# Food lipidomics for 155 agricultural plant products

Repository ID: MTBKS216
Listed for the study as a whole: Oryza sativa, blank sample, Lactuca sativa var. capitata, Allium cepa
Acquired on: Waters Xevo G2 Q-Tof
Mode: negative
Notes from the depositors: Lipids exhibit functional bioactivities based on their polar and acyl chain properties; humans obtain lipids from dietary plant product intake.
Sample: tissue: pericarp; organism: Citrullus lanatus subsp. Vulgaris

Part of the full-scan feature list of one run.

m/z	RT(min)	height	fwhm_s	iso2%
106.041	7.15	2.6e2	4	-
144.882	7.15	4.6e2	4	-
257.821	7.15	1.8e2	2	-
1447.961	7.16	3.6e2	6	-
693.458	7.16	3.2e2	5	-
669.456	7.16	2.5e2	2	-
671.463	7.16	2.7e2	5	-
796.649	7.16	2.1e2	1	-
1448.943	7.18	4.6e2	4	-
794.628	7.18	3.8e2	3	-
682.556	7.18	2.4e2	3	-
669.443	7.19	2.8e2	2	-
795.625	7.19	5.4e2	5	-
134.892	7.19	2.1e2	2	-
107.024	7.19	1.8e2	2	-
221.844	7.20	2.8e2	1	-
130.045	7.20	2.0e2	2	-
320.716	7.20	2.5e2	3	-
120.058	7.21	3.0e2	2	-
123.056	7.21	2.0e2	5	-
299.204	7.21	5.1e2	4	-
255.822	7.21	2.5e2	2	-
158.974	7.22	5.8e2	1	-
1062.826	7.22	2.0e2	2	-
937.525	7.23	3.1e2	1	-
572.519	7.23	2.1e2	2	-
818.592	7.23	1.9e2	1	-
693.438	7.23	3.5e2	3	-
691.430	7.23	2.5e2	1	-
113.001	7.23	2.2e2	2	-
150.065	7.23	1.7e2	2	-
125.037	7.23	1.7e2	3	-
671.469	7.24	2.5e2	3	-
243.899	7.24	3.4e2	2	-
146.966	7.24	2.5e2	3	-
485.282	7.24	1.7e2	2	-
572.509	7.25	2.7e2	2	-
695.461	7.25	2.6e2	3	-
670.449	7.25	2.6e2	3	-
136.054	7.26	3.5e2	1	-
